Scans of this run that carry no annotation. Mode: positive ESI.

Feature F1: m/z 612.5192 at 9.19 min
84.9943|24; 95.0527|3; 97.0693|2; 109.0712|2; 121.0736|2; 144.0755|5; 157.0255|5; 177.1421|5; 193.1378|4; 195.1539|7; 239.2215|6; 257.2327|6; 267.1448|8; 285.2672|2; 295.1787|10; 296.1824|3; 297.1941|22; 298.1966|4; 355.1784|3; 357.1947|7; 610.5035|50; 612.5188|100.

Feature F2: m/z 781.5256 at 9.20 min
184.0523|60; 185.0554|4; 313.2638|3; 465.2575|7; 466.2608|3; 525.2799|38; 526.2845|14; 721.5063|3; 766.5764|4; 779.5009|3; 781.5254|100.

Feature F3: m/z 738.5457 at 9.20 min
137.0337|14; 146.9573|20; 184.0519|58; 203.1592|9; 293.2721|75; 294.2751|17; 301.2018|13; 361.2647|54; 362.2685|14; 378.2696|15; 449.2604|88; 450.2679|32; 451.2746|12; 467.2730|40; 468.2775|14; 533.4902|13; 555.4741|14; 679.4695|48; 680.4727|27; 735.4992|100; 736.5026|62; 738.5350|42.

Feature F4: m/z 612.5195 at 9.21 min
81.0353|2; 84.9944|27; 95.0543|4; 109.0708|4; 121.0724|2; 123.0887|2; 137.1062|2; 144.0767|5; 157.0260|4; 177.1418|5; 193.1377|3; 195.1550|7; 239.2209|4; 257.2319|5; 267.1449|8; 295.1795|6; 297.1936|24; 298.1993|4; 355.1794|4; 357.1959|4; 610.5037|35; 612.5190|100.

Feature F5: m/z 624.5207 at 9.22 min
165.1405|4; 207.1555|5; 477.9854|4; 540.0038|12; 622.0285|100; 624.5190|35.

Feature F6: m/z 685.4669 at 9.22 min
213.1105|1; 297.1733|1; 329.2015|2; 369.1951|17; 370.1989|4; 387.2059|2; 429.2193|9; 430.2224|3; 625.4441|5; 626.4448|2; 682.5967|1; 683.4595|1; 685.4659|100.

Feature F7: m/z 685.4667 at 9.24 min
213.1091|1; 297.1730|1; 329.2002|2; 369.1955|20; 370.1991|5; 387.2072|3; 388.2120|1; 429.2191|10; 430.2230|2; 625.4440|5; 626.4496|2; 685.4662|100.

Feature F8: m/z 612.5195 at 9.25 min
84.9944|20; 95.0538|2; 97.0697|1; 109.0709|2; 121.0721|2; 123.0882|2; 144.0769|4; 157.0261|3; 177.1425|6; 195.1543|7; 239.2208|4; 257.2331|4; 267.1453|5; 295.1776|2; 297.1933|22; 298.1980|4; 355.1795|8; 356.1813|2; 356.2693|2; 357.1939|2; 610.5042|26; 612.5194|100.

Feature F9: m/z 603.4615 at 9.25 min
169.0788|42; 171.0947|31; 185.0750|26; 187.0907|24; 195.0969|43; 197.0765|88; 213.1095|91; 215.0889|18; 223.0947|19; 229.1053|18; 231.1211|23; 237.1468|21; 245.1375|20; 253.1440|31; 269.1748|22; 279.1612|79; 297.1729|96; 298.1765|22; 311.1891|42; 329.2009|100; 330.2049|22; 347.2126|27.

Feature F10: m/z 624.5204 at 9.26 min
165.1408|5; 207.1549|7; 477.9851|5; 540.0042|12; 622.0285|100; 624.5197|48.

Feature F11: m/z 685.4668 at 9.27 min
213.1090|1; 297.1729|1; 329.2020|2; 343.1794|1; 369.1956|21; 370.1992|5; 371.2024|1; 387.2070|3; 429.2194|11; 430.2232|3; 625.4441|6; 626.4476|3; 685.4664|100.

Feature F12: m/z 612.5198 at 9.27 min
84.9943|19; 144.0765|4; 177.1427|6; 195.1543|8; 239.2205|4; 257.2327|4; 267.1447|4; 297.1936|25; 298.1982|5; 311.1875|3; 337.1677|5; 355.1792|61; 356.1828|13; 357.1891|3; 593.4175|2; 610.5036|18; 612.5193|100.

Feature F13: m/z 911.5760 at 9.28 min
104.0771|2; 184.0522|1; 313.2653|1; 415.1669|1; 497.2997|1; 527.2954|1; 611.4297|1; 612.4297|1; 655.3300|2; 656.3341|1; 659.3620|7; 660.3643|2; 685.4709|1; 749.5146|1; 908.6583|1; 908.7101|1; 909.5091|1; 909.5865|1; 909.7120|1; 911.5764|100.

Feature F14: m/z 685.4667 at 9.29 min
213.1096|1; 297.1727|1; 329.2003|1; 369.1957|19; 370.1990|5; 387.2082|3; 429.2197|9; 430.2225|2; 625.4446|6; 626.4477|3; 685.4662|100.

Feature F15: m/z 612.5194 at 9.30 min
84.9943|18; 144.0764|4; 177.1423|6; 195.1550|7; 239.2201|4; 257.2321|3; 267.1450|3; 297.1941|26; 298.1982|5; 311.1864|3; 337.1670|7; 355.1793|73; 356.1823|16; 610.5043|13; 612.5192|100.

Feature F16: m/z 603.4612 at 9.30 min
127.0471|24; 169.0787|57; 171.0950|37; 185.0752|21; 187.0908|26; 195.0967|58; 197.0766|88; 213.1090|93; 223.0928|23; 231.1216|26; 237.1469|26; 245.1378|25; 253.1445|32; 279.1611|77; 297.1726|93; 298.1749|22; 311.1899|39; 329.2017|100; 330.2046|28; 347.2123|34; 601.4399|28; 603.4539|20.

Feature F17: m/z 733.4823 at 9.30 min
146.9571|3; 184.0527|24; 293.2716|3; 295.1886|3; 319.1773|2; 321.3055|9; 325.2644|6; 339.1837|46; 340.1855|12; 361.2668|7; 417.2701|2; 449.2606|4; 450.2672|4; 465.2607|7; 467.2703|9; 533.4966|2; 679.4703|4; 715.4810|4; 730.5220|3; 731.5054|4; 731.5939|3; 733.4830|100.

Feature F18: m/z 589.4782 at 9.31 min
119.0574|2; 133.0729|2; 135.0934|3; 159.0913|2; 173.1101|2; 190.0998|2; 195.0792|5; 272.1826|8; 274.2016|3; 331.1764|8; 335.2061|2; 336.1865|15; 337.1678|10; 338.1784|2; 511.2112|2; 528.4359|35; 529.4380|7; 574.4582|2; 587.2268|6; 587.4269|22; 587.5472|12; 589.4790|100.

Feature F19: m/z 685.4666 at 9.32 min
213.1095|1; 297.1727|1; 329.2011|1; 369.1957|20; 370.1984|5; 387.2074|3; 429.2196|13; 430.2238|3; 625.4445|6; 626.4482|2; 682.5994|1; 685.4668|100.

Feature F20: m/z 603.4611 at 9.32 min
159.0924|21; 171.0955|23; 179.0479|29; 185.1125|22; 195.0977|26; 197.0747|52; 207.0459|31; 213.1087|37; 225.0583|92; 231.1225|17; 279.1599|36; 297.1732|52; 311.1933|17; 329.2022|38; 433.2474|22; 493.2762|42; 545.3804|39; 546.3810|20; 600.4669|50; 600.5852|17; 601.4462|100; 603.4600|49.

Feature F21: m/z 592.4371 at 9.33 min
133.0744|7; 147.0925|6; 161.1101|6; 173.1105|6; 195.0800|24; 199.1301|7; 272.1842|24; 273.1891|8; 274.1986|7; 336.1877|29; 337.1703|47; 339.1839|42; 340.1860|6; 341.1983|8; 528.4359|77; 529.4394|24; 530.4370|11; 573.4443|8; 589.4691|58; 589.5478|6; 590.4485|38; 592.4366|100.

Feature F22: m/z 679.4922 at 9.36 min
137.0319|2; 279.1618|1; 329.2057|2; 373.2318|3; 420.2390|2; 449.2584|5; 450.2635|3; 451.2768|25; 452.2794|8; 453.2838|1; 617.4691|1; 676.4845|10; 677.4771|35; 679.4909|100.

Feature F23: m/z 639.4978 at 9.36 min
119.0569|5; 137.0338|11; 245.2107|4; 262.2386|58; 280.2495|18; 334.3007|5; 339.1836|4; 353.1991|14; 354.2029|4; 355.1790|5; 385.1903|5; 387.2082|4; 500.4792|100; 501.4833|12; 518.4910|95; 519.4926|12; 625.5044|5; 637.4399|10.

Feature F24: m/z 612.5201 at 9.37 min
84.9944|19; 95.0532|2; 97.0697|2; 109.0713|2; 121.0730|2; 144.0766|5; 177.1424|6; 195.1545|7; 239.2205|4; 257.2334|4; 267.1456|2; 297.1938|25; 298.1973|5; 355.1793|4; 356.2711|3; 357.1943|4; 359.2119|3; 361.2247|2; 557.4508|2; 609.4169|2; 610.5052|5; 612.5195|100.

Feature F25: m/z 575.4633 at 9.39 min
317.1985|2; 319.2140|27; 320.2176|5; 573.4481|6; 575.4636|100.

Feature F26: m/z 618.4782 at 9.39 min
301.2024|7; 331.9421|2; 351.9526|2; 359.2111|4; 361.2263|22; 362.2298|5; 393.9621|4; 413.9737|2; 415.9674|2; 455.9844|4; 475.9890|4; 477.9836|9; 540.0038|21; 541.0034|2; 557.4532|36; 558.0156|8; 558.4549|14; 559.4590|3; 615.4593|12; 615.5262|3; 616.4653|5; 618.4782|100.

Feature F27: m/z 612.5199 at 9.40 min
84.9944|19; 95.0533|2; 109.0709|1; 144.0769|3; 177.1421|6; 195.1549|8; 239.2200|3; 257.2338|4; 297.1943|27; 298.1985|5; 301.2030|2; 337.1679|1; 355.1791|8; 356.1825|2; 356.2715|3; 357.1963|4; 359.2130|2; 361.2269|2; 557.4542|4; 609.4161|1; 610.5036|5; 612.5200|100.

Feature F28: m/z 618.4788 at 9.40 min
289.9304|2; 299.1883|2; 301.2014|9; 331.9438|3; 359.2114|5; 361.2270|26; 362.2307|5; 393.9626|6; 413.9681|3; 415.9668|3; 455.9846|4; 475.9904|5; 477.9861|11; 540.0036|23; 557.4528|38; 558.0165|10; 558.4569|11; 559.4576|3; 615.4583|13; 615.5274|4; 616.4615|5; 618.4786|100.

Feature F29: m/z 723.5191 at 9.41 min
184.0535|8; 465.2550|7; 466.2610|4; 467.2716|18; 468.2742|5; 469.2777|9; 469.3080|9; 493.2748|4; 570.4632|3; 571.4652|3; 720.4858|3; 721.4970|60; 723.5182|100.

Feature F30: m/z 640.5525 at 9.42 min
245.2095|4; 262.2390|65; 263.2424|8; 280.2496|24; 281.2560|5; 339.1835|7; 353.1999|22; 354.2048|5; 367.1803|5; 387.2076|4; 500.4799|100; 501.4832|26; 518.4902|85; 519.4938|25; 625.5059|4; 637.4360|8; 638.4347|6.

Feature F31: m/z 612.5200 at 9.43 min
84.9944|19; 97.0689|2; 109.0712|2; 135.0897|2; 144.0764|4; 177.1425|7; 178.1462|2; 195.1551|8; 239.2211|3; 257.2318|4; 297.1941|25; 298.1978|5; 355.1799|8; 356.1823|2; 356.2721|2; 357.1931|2; 359.2103|10; 360.2148|2; 609.4199|3; 610.4244|2; 610.5057|4; 612.5202|100.

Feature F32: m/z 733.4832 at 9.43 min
184.0522|6; 339.1833|89; 340.1873|17; 417.2703|8; 733.4821|100.

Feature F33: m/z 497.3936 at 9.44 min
109.0707|2; 123.0123|1; 147.0905|1; 179.0449|1; 223.0752|1; 237.0957|1; 239.0732|1; 253.0281|2; 253.0846|1; 267.1053|1; 283.1006|1; 293.1207|1; 309.0914|1; 311.1342|1; 343.2473|1; 355.1734|1; 365.1686|1; 366.1601|2; 433.3385|1; 494.5622|1; 495.2534|2; 497.3927|100.

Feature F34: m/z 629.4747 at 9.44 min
321.3159|8; 325.2036|13; 326.2089|6; 339.1841|13; 340.1891|3; 341.2006|12; 343.2141|6; 369.1921|9; 370.1991|13; 371.1755|11; 371.2073|27; 372.1771|4; 373.1895|4; 373.2266|27; 374.2316|5; 375.2348|4; 403.2373|4; 626.4414|27; 626.5215|31; 626.6014|5; 627.4489|78; 629.4707|100.

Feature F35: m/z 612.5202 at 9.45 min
84.9947|19; 144.0773|3; 177.1419|7; 195.1544|6; 239.2207|4; 257.2328|4; 297.1935|27; 298.1962|4; 299.1864|23; 359.2107|85; 360.2144|11; 555.4378|6; 610.5037|4; 612.5197|100.

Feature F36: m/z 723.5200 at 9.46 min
95.0529|1; 104.0759|1; 184.0517|3; 311.2474|1; 319.2133|2; 320.2188|1; 361.2669|1; 363.2759|1; 465.2562|9; 466.2609|2; 467.2726|10; 468.2773|3; 469.3105|3; 470.3133|1; 571.4712|1; 572.4674|1; 585.5220|1; 586.5270|1; 720.4865|1; 720.5485|2; 721.5106|12; 723.5192|100.

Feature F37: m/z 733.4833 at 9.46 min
184.0527|30; 293.2690|6; 321.3026|16; 322.3048|4; 325.2627|10; 339.1841|100; 340.1886|22; 361.2633|8; 417.2690|10; 418.2721|5; 428.3666|4; 467.2719|24; 481.2451|4; 731.4884|6; 731.5682|7; 733.4824|83.

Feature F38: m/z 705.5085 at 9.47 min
93.0378|2; 119.0586|3; 182.0371|3; 184.0543|2; 279.2520|2; 343.2129|2; 361.2666|6; 377.2039|3; 403.2382|11; 404.2507|3; 449.2613|11; 450.2632|4; 451.2783|23; 452.2845|6; 576.4476|2; 631.4366|2; 647.4587|5; 702.4526|6; 702.4869|6; 702.5613|2; 703.4951|45; 705.5093|100.

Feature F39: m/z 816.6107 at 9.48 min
104.0756|8; 184.0524|100; 185.0562|6; 759.5260|4; 798.5991|15; 799.6044|10; 814.5910|9; 816.6057|26.

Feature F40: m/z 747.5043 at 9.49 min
184.0520|65; 185.0555|5; 493.2760|8; 494.2749|3; 495.2914|14; 496.2952|5; 744.4903|4; 745.5048|6; 747.5041|100.

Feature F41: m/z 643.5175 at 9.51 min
133.0739|6; 245.2125|5; 256.2483|5; 262.2386|70; 263.2414|14; 264.2523|4; 280.2508|26; 334.3004|5; 355.2146|10; 357.1942|8; 385.1912|7; 387.2073|4; 500.4798|97; 501.4827|38; 502.4896|9; 518.4906|100; 519.4935|43; 520.5020|13; 583.4305|8; 625.5089|4; 640.4456|12; 641.4454|20.

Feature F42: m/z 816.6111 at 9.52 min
104.0758|7; 184.0522|100; 185.0545|6; 798.5988|15; 799.6031|7; 814.5914|9; 816.6044|26.

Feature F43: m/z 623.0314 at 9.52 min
269.9241|4; 291.9269|5; 331.9425|7; 351.9506|6; 353.9491|5; 369.1957|82; 370.1980|9; 371.2117|15; 393.9634|16; 413.9722|11; 415.9647|9; 455.9812|14; 457.9837|5; 475.9894|17; 477.9845|30; 478.9883|4; 540.0043|66; 541.0096|10; 558.0143|23; 619.4816|6; 620.4789|4; 623.0327|100.

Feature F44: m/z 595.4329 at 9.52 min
95.0537|3; 121.0716|3; 149.0713|3; 317.2023|3; 319.2155|8; 323.1843|5; 337.1678|5; 339.1835|74; 340.1878|10; 341.1990|49; 342.2062|6; 343.2133|8; 592.4038|3; 592.4339|4; 593.4177|29; 595.4321|100.

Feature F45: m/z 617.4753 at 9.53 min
299.1870|2; 301.2026|5; 302.2060|1; 331.9469|1; 359.2120|4; 360.2152|1; 361.2275|13; 362.2301|2; 393.9622|1; 413.9733|1; 455.9837|1; 475.9888|1; 477.9842|2; 540.0045|6; 557.4531|22; 558.0163|2; 558.4575|8; 559.4587|2; 614.4429|5; 614.5276|3; 615.4569|10; 617.4748|100.

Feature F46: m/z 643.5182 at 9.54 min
95.0533|4; 119.0578|5; 133.0741|6; 147.0926|6; 189.1432|6; 262.2387|62; 263.2404|11; 280.2496|22; 339.1830|6; 353.1987|5; 354.2030|5; 385.1911|12; 387.2091|5; 500.4792|93; 501.4843|37; 502.4908|11; 518.4904|100; 519.4929|31; 520.5009|12; 625.5031|5; 640.4503|18; 641.4488|24.

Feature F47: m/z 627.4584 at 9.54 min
207.1546|3; 325.2037|3; 339.1845|3; 341.1990|4; 369.1950|30; 370.1999|7; 371.2111|36; 372.2147|9; 624.0355|5; 624.4271|3; 624.5194|18; 625.4434|63; 625.5202|9; 627.4577|100.

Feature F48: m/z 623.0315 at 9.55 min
289.9299|5; 331.9445|8; 351.9494|6; 367.1757|4; 369.1968|38; 370.2002|9; 371.2122|12; 393.9648|19; 413.9695|11; 415.9670|12; 455.9825|16; 457.9768|5; 475.9884|19; 477.9848|34; 540.0042|83; 541.0070|11; 558.0166|25; 559.0171|4; 619.4822|11; 620.4830|8; 621.4434|6; 623.0320|100.

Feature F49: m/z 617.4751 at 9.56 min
299.1891|1; 301.2013|5; 302.2042|1; 331.9439|1; 359.2130|4; 361.2263|14; 362.2306|3; 393.9631|3; 413.9680|2; 455.9828|1; 475.9870|1; 477.9868|3; 502.3082|1; 540.0036|9; 557.4521|20; 558.0181|3; 558.4570|8; 559.4575|2; 614.4449|6; 614.5247|3; 615.4569|10; 617.4747|100.

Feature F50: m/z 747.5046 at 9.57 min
184.0522|12; 185.0550|1; 239.2220|1; 313.2627|2; 314.2659|1; 475.3238|1; 491.2587|7; 492.2628|1; 497.3051|15; 498.3099|4; 499.3098|1; 745.5809|1; 747.5044|100.

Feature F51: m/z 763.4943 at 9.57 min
184.0524|16; 353.2002|44; 354.2039|10; 433.2655|11; 434.2709|3; 705.4911|2; 763.4936|100.

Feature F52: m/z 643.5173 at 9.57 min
133.0756|5; 262.2382|65; 263.2426|12; 264.2551|5; 280.2506|24; 281.2552|6; 337.1690|9; 339.1845|6; 353.1997|5; 354.2065|8; 355.1818|5; 384.2176|7; 385.1906|11; 500.4796|96; 501.4823|34; 502.4895|13; 518.4900|100; 519.4946|35; 520.5032|13; 625.5050|6; 640.4525|18; 641.4518|22.

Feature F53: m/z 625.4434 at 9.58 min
369.1953|67; 370.1989|14; 477.9871|5; 540.0038|15; 558.0151|5; 622.0294|100; 623.0320|25; 625.4442|46.

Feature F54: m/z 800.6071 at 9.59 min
104.0758|21; 105.0797|1; 132.0751|9; 178.0854|2; 184.0523|28; 185.0558|4; 472.3598|2; 797.6334|2; 800.6072|100.

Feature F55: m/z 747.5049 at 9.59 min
184.0524|43; 185.0549|3; 313.2638|2; 491.2579|8; 492.2636|2; 497.3064|19; 498.3087|5; 745.5189|2; 747.5047|100.

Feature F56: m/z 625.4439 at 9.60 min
369.1955|100; 370.1985|23; 371.2054|4; 477.9863|4; 540.0037|12; 622.0286|90; 623.0306|22; 625.4431|27.

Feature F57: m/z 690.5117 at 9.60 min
325.2613|2; 374.2951|17; 375.3007|4; 376.3113|1; 438.2965|35; 439.2995|12; 440.3003|2; 451.2768|5; 626.5137|29; 627.5145|14; 628.5193|4; 687.4808|4; 688.4908|2; 690.5120|100.

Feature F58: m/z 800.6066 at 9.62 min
104.0761|19; 105.0801|1; 132.0751|9; 184.0522|32; 185.0555|3; 797.5403|2; 797.6292|2; 800.6071|100.

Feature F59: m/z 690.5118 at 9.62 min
169.9721|3; 325.2643|6; 357.2277|4; 364.2523|3; 374.2952|15; 375.2945|4; 385.2319|9; 386.2250|2; 431.2410|3; 438.2972|41; 439.2984|10; 440.2972|3; 449.2603|7; 451.2773|26; 452.2804|4; 626.5134|30; 627.5152|12; 628.5145|4; 687.4839|19; 688.4250|3; 688.4875|11; 690.5119|100.

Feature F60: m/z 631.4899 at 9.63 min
93.0371|1; 237.0924|2; 307.1886|1; 325.2035|16; 326.2076|3; 327.2169|3; 341.1999|1; 343.2194|1; 372.2107|1; 373.2263|3; 375.2435|1; 377.2254|1; 571.4684|16; 572.4720|7; 573.4544|1; 628.4572|4; 628.6179|2; 629.4658|21; 629.6004|1; 631.4904|100.

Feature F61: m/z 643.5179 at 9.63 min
245.2100|4; 262.2386|63; 263.2407|14; 264.2520|5; 280.2501|28; 281.2539|6; 334.3014|5; 353.1977|15; 354.2046|20; 355.2115|5; 356.1866|4; 384.2149|4; 385.2155|5; 500.4789|100; 501.4836|40; 502.4905|14; 518.4897|96; 519.4946|33; 520.5010|13; 640.4448|42; 641.4479|32.

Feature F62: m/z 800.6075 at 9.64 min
104.0760|18; 132.0746|8; 178.0853|2; 184.0523|33; 185.0558|4; 797.6381|2; 798.6356|2; 800.6071|100.

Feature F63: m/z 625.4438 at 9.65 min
351.1838|5; 369.1954|99; 370.1996|23; 371.2063|5; 477.9839|5; 540.0052|11; 622.0286|100; 623.0312|24; 625.4430|41.

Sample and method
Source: Sarcophyton glaucum
MS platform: maXis
Study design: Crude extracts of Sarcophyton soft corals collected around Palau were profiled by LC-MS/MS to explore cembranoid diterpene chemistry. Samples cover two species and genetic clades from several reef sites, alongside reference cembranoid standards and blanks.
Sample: method: C18 reverse phase, ESI positive, maXis; strain: S. glaucum clade F; extract: dichloromethane-methanol (1:1); latitude and longitude as deposited: 7.27 N, 134.53 E; setting: Short Drop-Off; material: soft coral crude extract
Title: Sarcophyton coral samples from Palau
MassIVE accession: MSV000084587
